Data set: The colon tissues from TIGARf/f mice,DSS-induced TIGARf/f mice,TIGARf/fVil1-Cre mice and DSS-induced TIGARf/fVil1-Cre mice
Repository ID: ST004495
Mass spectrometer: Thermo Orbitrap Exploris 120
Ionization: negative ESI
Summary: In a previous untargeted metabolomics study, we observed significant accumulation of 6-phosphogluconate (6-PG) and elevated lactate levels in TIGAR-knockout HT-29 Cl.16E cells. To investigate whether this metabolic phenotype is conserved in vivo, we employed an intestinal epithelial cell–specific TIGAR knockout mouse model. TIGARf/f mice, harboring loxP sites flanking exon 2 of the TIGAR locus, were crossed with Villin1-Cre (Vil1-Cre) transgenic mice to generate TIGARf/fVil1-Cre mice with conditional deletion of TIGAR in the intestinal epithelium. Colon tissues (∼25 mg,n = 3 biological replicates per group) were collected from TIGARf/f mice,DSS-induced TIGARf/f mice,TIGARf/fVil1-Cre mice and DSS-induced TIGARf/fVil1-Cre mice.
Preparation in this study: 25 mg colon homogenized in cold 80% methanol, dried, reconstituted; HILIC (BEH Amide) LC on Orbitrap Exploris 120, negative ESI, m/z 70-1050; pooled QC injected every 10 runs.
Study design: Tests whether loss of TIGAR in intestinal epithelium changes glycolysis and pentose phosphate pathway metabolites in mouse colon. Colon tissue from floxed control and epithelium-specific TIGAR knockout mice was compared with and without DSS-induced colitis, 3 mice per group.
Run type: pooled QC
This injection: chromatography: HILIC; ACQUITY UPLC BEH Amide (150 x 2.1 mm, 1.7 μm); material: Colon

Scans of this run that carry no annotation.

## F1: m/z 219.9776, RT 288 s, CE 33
Big peaks:
61.988,202.079
Mid-size peaks:
203.086,219.978
Small peaks:
59.014,160.942,99.926,116.953,201.073,124.024,58.035,105.068,50.985

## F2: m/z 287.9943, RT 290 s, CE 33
Big peaks:
202.079,59.014
Mid-size peaks:
203.086,287.994
Small peaks:
203.974,282.776,227.974,161.962,201.074

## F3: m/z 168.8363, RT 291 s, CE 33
Big peaks:
168.836
Small peaks:
168.798,168.989,168.895

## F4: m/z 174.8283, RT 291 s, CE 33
Big peaks:
174.828
Small peaks:
59.014

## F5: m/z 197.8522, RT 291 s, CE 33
Big peaks:
61.988
Mid-size peaks:
197.852

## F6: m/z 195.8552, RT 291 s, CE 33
Big peaks:
61.988
Mid-size peaks:
195.855

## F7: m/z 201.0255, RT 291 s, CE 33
Big peaks:
59.014,201.026
Mid-size peaks:
61.988
Small peaks:
157.036,159.015

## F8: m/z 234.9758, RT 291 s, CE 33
Big peaks:
59.014
Mid-size peaks:
234.976,202.079
Small peaks:
203.087,175.962,131.973,190.986,87.983

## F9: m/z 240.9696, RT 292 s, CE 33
Big peaks:
59.014
Mid-size peaks:
202.079,240.970,203.087
Small peaks:
196.980,197.155

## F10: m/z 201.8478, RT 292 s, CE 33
Big peaks:
61.988
Mid-size peaks:
201.848,59.014
Small peaks:
60.017,141.936,63.993

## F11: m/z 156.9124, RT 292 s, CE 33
Big peaks:
59.014,112.922
Mid-size peaks:
156.912
Small peaks:
114.934,112.955

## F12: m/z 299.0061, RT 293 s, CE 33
Big peaks:
217.003
Mid-size peaks:
202.079,59.014,203.086
Small peaks:
174.993

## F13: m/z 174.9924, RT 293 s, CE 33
Big peaks:
59.014,174.992

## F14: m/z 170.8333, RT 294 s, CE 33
Big peaks:
170.833
Small peaks:
170.794,170.892

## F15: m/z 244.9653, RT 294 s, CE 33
Big peaks:
59.014,202.079
Mid-size peaks:
203.087,244.966
Small peaks:
200.976,198.903,201.073

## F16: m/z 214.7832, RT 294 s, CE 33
Big peaks:
202.079,214.783
Mid-size peaks:
203.087,80.917,78.919
Small peaks:
59.014,61.988,78.924,185.032,76.898

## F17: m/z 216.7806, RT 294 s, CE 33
Big peaks:
59.014
Mid-size peaks:
174.992
Small peaks:
202.079,203.087,216.781,132.982

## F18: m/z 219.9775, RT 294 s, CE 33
Big peaks:
61.988,202.079
Mid-size peaks:
203.087,219.977
Small peaks:
59.014,160.843,99.926,173.883,160.943,116.952,201.073,60.944

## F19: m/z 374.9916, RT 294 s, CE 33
Big peaks:
202.079,217.003
Mid-size peaks:
203.086,374.992,59.014,174.992
Small peaks:
201.071,61.988,158.880,202.103,340.267

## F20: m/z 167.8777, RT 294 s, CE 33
Big peaks:
167.877
Mid-size peaks:
132.868
Small peaks:
62.951,54.072

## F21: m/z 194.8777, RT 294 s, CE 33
Big peaks:
194.878,150.888
Mid-size peaks:
59.014,61.988,152.947
Small peaks:
112.986,176.895,68.996,101.002

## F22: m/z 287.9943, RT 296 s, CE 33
Big peaks:
202.079,59.014
Mid-size peaks:
203.086,287.994
Small peaks:
227.973,203.973,201.070,202.054,124.999,50.007,53.949

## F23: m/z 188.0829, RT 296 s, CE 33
Big peaks:
188.083
Mid-size peaks:
145.015,158.048,146.049
Small peaks:
115.004,141.869,172.065,61.989,114.984,126.122,98.119

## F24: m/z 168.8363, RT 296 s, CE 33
Big peaks:
168.836
Small peaks:
168.989,168.798,168.895,168.873

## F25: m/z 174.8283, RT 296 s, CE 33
Big peaks:
174.828
Small peaks:
59.014,132.982

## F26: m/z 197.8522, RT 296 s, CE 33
Big peaks:
61.988
Mid-size peaks:
197.852

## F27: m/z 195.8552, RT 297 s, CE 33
Big peaks:
61.988
Mid-size peaks:
195.855

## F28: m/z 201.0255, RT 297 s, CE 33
Big peaks:
59.014,201.026
Small peaks:
61.988,157.036,159.015

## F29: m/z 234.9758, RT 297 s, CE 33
Big peaks:
59.014
Mid-size peaks:
234.976,202.079
Small peaks:
203.087,175.963,131.973,190.986,87.983

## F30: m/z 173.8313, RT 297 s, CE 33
Big peaks:
173.831
Small peaks:
162.548,172.297,50.881,80.653,79.867

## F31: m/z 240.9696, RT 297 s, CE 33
Big peaks:
59.014
Mid-size peaks:
202.079,240.970,203.087
Small peaks:
204.926,196.980,197.155,202.928,160.936

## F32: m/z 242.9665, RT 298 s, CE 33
Big peaks:
59.014,202.079
Mid-size peaks:
203.086,242.967
Small peaks:
198.977,201.072,204.925,206.923,109.041,110.044

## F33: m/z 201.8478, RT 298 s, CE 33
Big peaks:
61.988,59.014
Mid-size peaks:
201.848
Small peaks:
60.017,142.930,141.937,99.926,157.954

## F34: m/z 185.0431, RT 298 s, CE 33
Big peaks:
103.040
Mid-size peaks:
59.014
Small peaks:
185.044

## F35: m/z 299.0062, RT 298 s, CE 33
Big peaks:
217.003,202.079
Mid-size peaks:
59.014,203.086
Small peaks:
174.993,201.071,132.982

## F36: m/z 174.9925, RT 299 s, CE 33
Big peaks:
59.014,174.992
Mid-size peaks:
132.982
Small peaks:
98.939

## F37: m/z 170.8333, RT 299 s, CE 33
Big peaks:
170.833
Small peaks:
89.024

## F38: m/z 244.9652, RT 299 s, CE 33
Big peaks:
59.014,202.079
Mid-size peaks:
203.087,244.966
Small peaks:
200.975,201.070,128.914,159.015,205.165,202.057

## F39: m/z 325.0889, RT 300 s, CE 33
Big peaks:
61.988
Small peaks:
202.079,203.087,325.089

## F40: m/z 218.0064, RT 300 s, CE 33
Big peaks:
202.079,61.988
Mid-size peaks:
203.086
Small peaks:
59.014,201.072,202.103,153.878,116.953,160.163

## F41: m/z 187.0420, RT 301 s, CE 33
Big peaks:
187.042
Mid-size peaks:
115.021
Small peaks:
71.014

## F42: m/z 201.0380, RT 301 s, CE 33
Big peaks:
89.024
Mid-size peaks:
201.039
Small peaks:
59.014

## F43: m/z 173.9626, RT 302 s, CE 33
Big peaks:
61.988
Small peaks:
89.024

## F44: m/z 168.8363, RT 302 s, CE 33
Big peaks:
168.836
Small peaks:
97.065

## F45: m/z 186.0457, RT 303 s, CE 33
Big peaks:
186.045
Mid-size peaks:
114.024
Small peaks:
71.014,115.021

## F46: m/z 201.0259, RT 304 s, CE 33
Big peaks:
89.024
Small peaks:
59.014,115.021

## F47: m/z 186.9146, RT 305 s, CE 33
Big peaks:
115.021
Small peaks:
87.009,186.915,89.024,71.014

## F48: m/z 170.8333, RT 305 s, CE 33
Big peaks:
89.024
Small peaks:
170.833

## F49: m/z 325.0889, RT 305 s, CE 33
Big peaks:
61.988
Small peaks:
325.089,202.079,203.086

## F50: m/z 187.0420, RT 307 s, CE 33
Big peaks:
187.042,115.021
Small peaks:
89.024,71.014,87.009,105.114,57.004,59.013

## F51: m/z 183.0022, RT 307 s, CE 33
Big peaks:
61.988
Small peaks:
98.025,183.003

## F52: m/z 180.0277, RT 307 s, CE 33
Big peaks:
98.025
Small peaks:
180.028

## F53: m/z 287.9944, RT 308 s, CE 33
Big peaks:
59.014,202.079
Mid-size peaks:
203.087,287.995
Small peaks:
203.974,227.973,201.071,167.891,71.005,143.952,262.725

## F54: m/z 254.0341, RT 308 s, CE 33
Big peaks:
202.079,203.086
Mid-size peaks:
254.033
Small peaks:
178.018,162.024,79.958,154.038,136.007,201.072,241.767

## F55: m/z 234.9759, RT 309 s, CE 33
Big peaks:
59.014
Mid-size peaks:
234.976,202.079
Small peaks:
203.087,175.963,131.973,190.986,87.983

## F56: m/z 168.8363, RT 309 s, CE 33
Big peaks:
168.837
Mid-size peaks:
76.956,87.009,109.877

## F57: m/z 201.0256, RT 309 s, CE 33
Big peaks:
59.014,201.026
Small peaks:
157.036,159.015

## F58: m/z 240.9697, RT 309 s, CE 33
Big peaks:
59.014
Mid-size peaks:
240.970,202.079
Small peaks:
203.087,196.980,197.154

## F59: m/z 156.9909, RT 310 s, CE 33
Big peaks:
59.014
Small peaks:
112.923,156.991

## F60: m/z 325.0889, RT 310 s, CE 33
Big peaks:
61.988
Small peaks:
325.089,202.079,203.086
